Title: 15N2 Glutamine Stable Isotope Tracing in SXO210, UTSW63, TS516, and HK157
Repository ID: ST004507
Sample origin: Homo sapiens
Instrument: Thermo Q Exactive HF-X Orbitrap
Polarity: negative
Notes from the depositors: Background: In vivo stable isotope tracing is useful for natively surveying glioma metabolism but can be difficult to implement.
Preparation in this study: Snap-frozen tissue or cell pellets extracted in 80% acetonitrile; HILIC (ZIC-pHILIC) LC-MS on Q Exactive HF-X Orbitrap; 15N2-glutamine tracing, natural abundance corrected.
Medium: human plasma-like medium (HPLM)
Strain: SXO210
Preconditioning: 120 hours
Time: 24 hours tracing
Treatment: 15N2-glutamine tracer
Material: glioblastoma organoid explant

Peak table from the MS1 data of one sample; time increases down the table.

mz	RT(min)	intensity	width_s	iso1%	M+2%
137.970	2.96	1.3e5	63	-	-
155.037	2.96	1.2e5	47	-	-
329.190	2.96	1.2e5	14	-	-
745.558	2.96	8.9e4	15	-	-
100.985	2.98	2.5e5	135	-	-
462.759	2.98	1.2e5	19	-	-
239.140	2.98	1.2e5	24	-	-
156.005	3.00	2.9e5	89	-	-
341.196	3.00	1.4e5	8	-	-
163.076	3.00	1.0e5	7	-	-
211.097	3.00	9.9e4	14	-	-
306.252	3.00	9.2e4	14	-	-
135.915	3.02	2.6e5	55	-	-
122.022	3.02	2.5e5	91	-	-
164.979	3.02	2.5e5	55	-	-
227.129	3.02	1.6e5	32	-	-
175.061	3.02	1.3e5	26	-	-
297.047	3.04	1.2e5	31	-	-
152.986	3.06	6.0e5	18	-	-
176.983	3.06	5.8e5	59	-	-
238.108	3.06	4.2e5	125	-	-
130.957	3.06	2.8e5	111	-	-
149.905	3.06	2.0e5	43	-	-
308.186	3.06	1.6e5	65	-	-
501.281	3.06	1.3e5	24	-	-
127.076	3.06	1.3e5	14	-	-
140.071	3.06	1.2e5	7	-	-
328.155	3.06	1.2e5	35	-	-
225.077	3.06	1.1e5	26	-	-
502.293	3.06	1.0e5	20	-	-
143.071	3.08	7.8e5	32	-	-
120.035	3.08	5.3e5	59	-	-
241.084	3.08	3.7e5	27	-	-
167.057	3.08	2.9e5	89	-	-
240.160	3.08	2.4e5	26	-	-
157.989	3.08	2.3e5	23	-	-
199.007	3.08	2.3e5	23	-	-
284.096	3.08	2.2e5	18	-	-
94.985	3.08	1.7e5	31	-	-
169.017	3.08	1.4e5	34	-	-
791.555	3.08	1.4e5	7	65	-
127.897	3.08	1.3e5	16	-	-
444.174	3.08	1.3e5	17	-	-
173.949	3.08	1.2e5	14	-	-
304.236	3.08	9.7e4	15	-	-
328.184	3.08	9.1e4	18	-	-
211.028	3.08	8.7e4	15	-	-
255.589	3.09	3.5e5	18	-	-
192.088	3.09	2.3e5	17	-	-
132.066	3.09	2.1e5	19	-	-
218.986	3.09	1.3e5	49	-	-
177.056	3.09	1.2e5	10	-	-
846.586	3.09	8.7e4	10	-	-
156.998	3.11	3.9e5	100	-	-
135.942	3.11	1.4e5	10	-	-
94.987	3.11	1.1e5	17	-	-
796.549	3.11	8.6e4	15	-	-
135.916	3.13	2.6e5	11	-	-
149.024	3.13	2.2e5	39	-	-
269.103	3.13	1.6e5	41	-	-
199.090	3.13	1.2e5	19	-	-
71.014	3.13	1.1e5	41	-	-
280.236	3.13	1.1e5	8	-	-
248.084	3.15	5.8e5	16	-	-
309.170	3.15	3.3e5	74	-	-
752.558	3.15	3.1e5	15	-	-
135.975	3.15	2.6e5	18	-	-
83.025	3.15	2.4e5	17	-	-
188.951	3.15	1.9e5	18	-	-
102.056	3.15	1.6e5	15	-	-
519.149	3.15	1.4e5	20	-	-
190.948	3.15	1.4e5	14	-	-
479.297	3.15	1.4e5	25	-	-
264.158	3.15	1.4e5	7	-	-
210.914	3.15	1.3e5	11	-	-
856.511	3.15	1.3e5	8	-	-
141.056	3.15	1.1e5	34	-	-
236.105	3.15	1.1e5	8	-	-
194.939	3.15	1.1e5	15	-	-
172.106	3.15	1.1e5	10	-	-
300.490	3.15	9.7e4	76	-	-
197.082	3.15	8.8e4	9	-	-
327.191	3.15	7.5e4	10	-	-
237.124	3.17	4.4e5	36	-	-
132.868	3.17	2.8e5	5	-	-
213.077	3.17	2.1e5	38	-	-
158.871	3.17	2.0e5	63	-	-
256.086	3.17	1.4e5	22	-	-
239.092	3.17	1.3e5	41	-	-
187.001	3.17	1.2e5	61	-	-
183.102	3.17	1.2e5	25	-	-
187.134	3.17	1.0e5	9	-	-
135.029	3.17	9.7e4	9	-	-
154.947	3.19	7.8e5	56	-	-
497.167	3.19	5.8e5	18	31	-
142.020	3.19	1.6e5	22	-	-
192.957	3.19	1.5e5	51	-	-
320.135	3.19	1.5e5	19	-	-
75.962	3.19	1.3e5	13	-	-
297.101	3.19	8.0e4	9	-	-
166.051	3.21	4.5e5	18	-	-
262.095	3.21	2.4e5	23	-	-
140.986	3.21	1.8e5	17	-	-
132.075	3.21	1.5e5	14	-	-
259.118	3.21	1.4e5	35	-	-
100.004	3.21	1.2e5	38	-	-
137.910	3.21	1.1e5	38	-	-
178.963	3.21	1.0e5	19	-	-
101.042	3.21	8.2e4	8	-	-
173.082	3.23	5.2e5	23	-	-
184.002	3.23	2.9e5	17	-	-
125.900	3.23	2.5e5	46	-	-
254.080	3.23	2.1e5	16	-	-
104.072	3.23	2.0e5	19	-	-
147.946	3.23	1.9e5	133	-	-
113.061	3.23	1.4e5	23	-	-
229.155	3.23	1.4e5	15	-	-
226.007	3.23	1.3e5	27	-	-
160.868	3.23	1.1e5	10	-	-
155.037	3.23	1.0e5	19	-	-
229.071	3.23	9.1e4	9	-	-
201.077	3.25	4.1e5	28	-	-
94.982	3.25	4.0e5	10	-	-
283.043	3.25	2.3e5	20	37	-
141.092	3.25	1.2e5	38	-	-
211.134	3.25	1.1e5	9	-	-
242.070	3.27	4.5e5	15	31	-
189.040	3.27	4.3e5	19	-	-
192.082	3.27	3.5e5	16	-	-
173.957	3.27	3.3e5	51	-	-
168.050	3.27	2.7e5	69	-	-
474.256	3.27	2.6e5	11	51	-
79.957	3.27	2.6e5	10	-	-
572.299	3.27	2.3e5	17	-	-
110.025	3.27	2.2e5	33	-	-
203.056	3.27	1.4e5	10	-	-
217.108	3.27	1.2e5	19	-	-
183.012	3.27	1.0e5	53	-	-
125.061	3.28	7.8e5	8	-	-
165.055	3.28	7.2e5	16	-	-
185.082	3.28	6.5e5	17	-	-
247.072	3.28	5.6e5	18	-	-
461.249	3.28	4.9e5	13	48	-
475.264	3.28	4.3e5	6	35	-
168.999	3.28	1.9e5	67	-	-
483.151	3.28	1.7e5	15	-	-
231.087	3.28	1.4e5	22	-	-
123.056	3.28	1.4e5	34	-	-
150.989	3.28	1.3e5	69	-	-
808.513	3.28	1.2e5	25	-	-
447.064	3.28	1.1e5	9	-	-
137.035	3.28	1.1e5	13	-	-
239.140	3.28	1.1e5	8	-	-
701.512	3.28	1.0e5	7	-	-
163.065	3.28	8.0e4	8	-	-
214.145	3.30	1.0e6	15	14	-
462.257	3.30	9.1e5	14	63	-
87.009	3.30	8.9e5	32	-	-
463.265	3.30	7.2e5	9	41	-
597.304	3.30	3.9e5	18	-	-
621.305	3.30	3.8e5	17	43	-
349.202	3.30	2.6e5	20	-	-
135.045	3.30	2.6e5	23	-	-
449.249	3.30	2.5e5	8	46	-
245.103	3.30	2.0e5	18	-	-
643.289	3.30	1.8e5	19	-	-
199.061	3.30	1.4e5	32	-	-
134.007	3.30	1.4e5	15	-	-
194.939	3.30	1.4e5	14	-	-
476.272	3.30	1.2e5	9	-	-
438.299	3.30	1.0e5	8	-	-
149.944	3.30	9.8e4	14	-	-
234.064	3.32	6.8e5	15	23	-
285.126	3.32	4.4e5	27	-	-
450.257	3.32	3.3e5	11	-	-
185.074	3.32	3.3e5	15	-	-
225.204	3.32	3.0e5	9	-	-
595.289	3.32	2.1e5	9	-	-
154.087	3.32	2.0e5	35	-	-
116.035	3.32	1.7e5	8	-	-
76.957	3.32	1.5e5	75	-	-
168.989	3.32	1.4e5	92	-	-
445.296	3.32	1.2e5	16	-	-
645.305	3.32	1.1e5	13	-	-
159.102	3.32	9.6e4	9	-	-
241.077	3.32	9.6e4	13	-	-
185.112	3.32	9.3e4	19	-	-
267.143	3.32	8.7e4	9	-	-
119.037	3.32	7.2e4	5	-	-
189.113	3.34	3.9e5	14	-	-
571.288	3.34	2.5e5	18	-	-
544.268	3.34	2.4e5	14	-	-
725.513	3.34	1.0e5	15	-	-
192.584	3.34	9.6e4	8	-	-
341.196	3.34	9.2e4	17	-	-
475.161	3.36	1.1e6	18	25	-
522.283	3.36	9.9e5	16	-	-
157.050	3.36	6.4e5	18	-	-
546.283	3.36	5.3e5	16	40	-
568.268	3.36	5.1e5	14	50	-
134.047	3.36	4.7e5	19	-	-
570.284	3.36	2.7e5	18	-	-
242.985	3.36	2.4e5	223	-	-
391.285	3.36	1.9e5	31	-	-
258.171	3.36	1.9e5	15	-	-
218.986	3.36	1.8e5	33	-	-
858.525	3.36	1.3e5	15	-	-
99.045	3.36	1.3e5	17	-	-
856.511	3.36	1.3e5	19	-	-
142.051	3.36	1.1e5	21	-	-
248.085	3.36	1.1e5	9	-	-
301.217	3.36	1.1e5	11	-	-
833.516	3.36	8.7e4	19	-	-
325.093	3.36	8.5e4	13	-	-
196.065	3.38	5.3e5	25	-	-
94.982	3.38	4.0e5	14	-	-
124.991	3.38	3.9e5	11	-	-
598.308	3.38	1.3e5	15	-	-
180.046	3.38	1.3e5	8	-	-
127.076	3.38	1.2e5	32	-	-
301.185	3.38	8.5e4	10	-	-
144.066	3.38	8.4e4	10	-	-
121.033	3.38	8.0e4	18	-	-
202.108	3.40	4.5e5	13	-	-
79.957	3.40	2.2e5	10	-	-
247.574	3.40	1.9e5	17	-	-
424.306	3.40	1.8e5	25	-	-
179.035	3.40	1.6e5	40	-	-
136.942	3.40	1.4e5	27	-	-
206.046	3.40	1.4e5	44	-	-
523.287	3.42	2.9e5	18	-	-
256.155	3.42	2.0e5	28	-	-
258.035	3.42	1.9e5	11	-	-
133.992	3.42	1.2e5	15	-	-
791.555	3.42	1.1e5	13	-	-
161.045	3.42	1.1e5	10	-	-
178.054	3.42	1.0e5	11	-	-
457.235	3.42	9.0e4	11	-	-
244.982	3.42	8.6e4	48	-	-
204.981	3.44	5.3e5	10	-	-
300.181	3.44	5.1e5	11	-	-
194.906	3.44	3.1e5	5	-	-
236.093	3.44	2.3e5	11	-	-
83.025	3.44	1.8e5	5	-	-
240.064	3.44	1.3e5	25	-	-
343.212	3.44	1.1e5	26	-	-
450.359	3.44	1.1e5	13	-	-
225.077	3.44	1.0e5	15	-	-
115.003	3.44	9.7e4	30	-	-
794.552	3.44	7.9e4	21	-	-
152.071	3.44	7.7e4	8	-	-
227.056	3.45	1.5e5	16	-	-
160.868	3.45	1.1e5	17	-	-
846.622	3.45	9.8e4	19	-	-
474.210	3.45	7.8e4	19	-	-
111.011	3.45	7.5e4	15	-	-
166.044	3.45	6.2e4	13	-	-
422.185	3.47	3.0e5	26	-	-
173.045	3.47	2.9e5	17	-	-
437.267	3.47	2.7e5	18	-	-
375.031	3.47	2.6e5	19	-	-
322.108	3.47	1.8e5	13	-	-
520.268	3.47	1.2e5	15	-	-
489.199	3.47	8.9e4	7	-	-
820.551	3.47	8.6e4	17	-	-
843.595	3.47	8.0e4	13	-	-
151.012	3.49	5.0e5	15	-	-
167.037	3.49	1.3e5	25	-	-
489.181	3.49	1.3e5	26	-	-
105.019	3.49	7.4e4	13	-	-
226.108	3.49	6.6e4	32	-	-
112.039	3.51	1.2e5	22	-	-
84.991	3.51	1.1e5	74	-	-
151.040	3.51	1.0e5	11	-	-
93.018	3.51	8.5e4	7	-	-
533.228	3.51	8.4e4	19	-	-
101.079	3.51	7.4e4	27	-	-
845.611	3.51	7.2e4	9	-	-
473.207	3.53	2.5e5	26	-	-
133.002	3.53	2.1e5	14	-	-
148.906	3.53	1.8e5	13	-	-
122.072	3.53	1.3e5	25	-	-
174.028	3.53	1.3e5	16	-	-
170.082	3.53	1.0e5	30	-	-
240.059	3.53	1.0e5	23	-	-
188.939	3.53	8.4e4	14	-	-
380.905	3.53	5.6e4	64	-	-
422.327	3.55	3.8e5	19	32	-
146.908	3.55	3.2e5	15	-	-
487.202	3.55	2.1e5	27	-	-
160.949	3.55	1.8e5	112	-	-
164.981	3.55	1.6e5	10	-	-
172.994	3.55	1.6e5	15	-	-
126.936	3.55	1.6e5	14	-	-
188.968	3.55	1.4e5	15	-	-
391.005	3.55	1.1e5	22	-	-
146.996	3.55	1.1e5	6	-	-
210.976	3.55	9.4e4	9	-	-
789.613	3.55	9.3e4	31	-	-
74.962	3.55	8.5e4	43	-	-
183.066	3.55	7.9e4	6	-	-
239.092	3.55	6.7e4	23	-	-
124.040	3.55	6.2e4	7	-	-
355.055	3.57	1.9e5	6	-	-
195.002	3.57	1.2e5	11	-	-
509.183	3.57	1.0e5	14	-	-
166.014	3.57	7.0e4	25	-	-
309.280	3.57	6.9e4	7	-	-
164.984	3.57	6.7e4	32	-	-
110.998	3.59	7.3e5	7	-	-
467.220	3.59	2.1e5	48	-	-
248.054	3.59	1.5e5	74	-	-
156.998	3.59	1.1e5	97	-	-
111.028	3.59	1.1e5	9	-	-
179.035	3.59	8.4e4	8	-	-
102.056	3.59	7.5e4	11	-	-
441.224	3.59	5.7e4	8	-	-
371.059	3.61	2.1e5	16	-	-
139.975	3.61	1.6e5	116	-	-
128.933	3.61	1.0e5	10	-	-
764.524	3.61	6.9e4	11	-	-
101.042	3.61	6.8e4	21	-	-
217.108	3.61	6.7e4	11	-	-
488.205	3.61	6.6e4	16	-	-
246.057	3.63	4.0e5	89	-	-
168.978	3.63	1.1e5	14	-	-
841.579	3.63	1.1e5	26	-	-
271.228	3.63	6.0e4	35	-	-
161.082	3.65	1.9e5	15	-	-
178.067	3.65	1.4e5	33	-	-
119.976	3.65	1.1e5	11	-	-
158.127	3.65	7.8e4	7	-	-
192.957	3.65	7.0e4	68	-	-
299.259	3.65	6.3e4	10	-	-
159.066	3.66	4.7e5	19	-	-
97.066	3.66	2.3e5	15	-	-
94.925	3.66	1.2e5	25	-	-
153.030	3.66	7.6e4	13	-	-
870.623	3.66	7.0e4	11	-	-
262.976	3.66	6.6e4	17	-	-
352.997	3.66	6.3e4	9	-	-
244.985	3.66	6.2e4	9	-	-
779.579	3.66	6.2e4	9	-	-
211.134	3.66	5.3e4	32	-	-
198.954	3.68	2.3e5	76	-	-
162.077	3.68	8.4e4	13	-	-
205.160	3.68	6.3e4	32	-	-
94.986	3.68	6.2e4	23	-	-
194.937	3.68	5.3e4	23	-	-
153.981	3.70	1.2e5	10	-	-
242.961	3.70	7.7e4	13	-	-
172.098	3.70	5.9e4	9	-	-
124.003	3.70	5.7e4	9	-	-
119.001	3.70	5.3e4	65	-	-
164.986	3.72	1.5e5	25	-	-
360.239	3.72	1.4e5	23	-	-
277.083	3.72	1.4e5	17	-	-
224.013	3.72	1.2e5	38	-	-
135.974	3.72	1.1e5	9	-	-
330.919	3.72	1.1e5	42	-	-
134.865	3.72	9.3e4	43	-	-
126.953	3.72	8.4e4	11	-	-
210.992	3.72	8.1e4	20	-	-
468.223	3.72	8.0e4	21	-	-
284.096	3.72	7.8e4	24	-	-
848.602	3.72	7.5e4	17	-	-
302.928	3.72	7.3e4	24	-	-
199.134	3.72	7.1e4	43	-	-
196.900	3.72	6.3e4	28	-	-
164.035	3.72	6.2e4	28	-	-
298.913	3.72	6.1e4	28	-	-
336.898	3.72	6.0e4	11	-	-
168.999	3.74	2.6e5	15	-	-
261.134	3.74	2.5e5	21	-	-
134.894	3.74	1.2e5	43	-	-
227.067	3.74	9.6e4	12	-	-
88.048	3.74	8.1e4	23	-	-
462.257	3.74	6.3e4	11	-	-
163.065	3.74	5.4e4	13	-	-
92.928	3.76	1.5e5	32	-	-
232.924	3.76	8.0e4	8	-	-
224.028	3.76	6.8e4	18	-	-
127.003	3.76	6.5e4	7	-	-
182.988	3.76	5.3e4	51	-	-
118.051	3.78	1.3e5	12	-	-
240.160	3.78	1.0e5	17	-	-
105.019	3.78	5.9e4	21	-	-
79.957	3.80	1.4e5	13	-	-
255.237	3.80	7.7e4	54	-	-
108.902	3.80	7.3e4	17	-	-
438.322	3.80	7.2e4	36	-	-
141.092	3.80	5.9e4	46	-	-
103.040	3.80	5.6e4	9	-	-
89.044	3.80	5.4e4	9	-	-
250.123	3.82	6.2e4	24	-	-
227.165	3.82	5.4e4	45	-	-
258.921	3.84	2.8e5	117	-	-
116.959	3.84	1.1e5	94	-	-
441.224	3.84	8.1e4	50	-	-
263.044	3.84	7.7e4	14	-	-
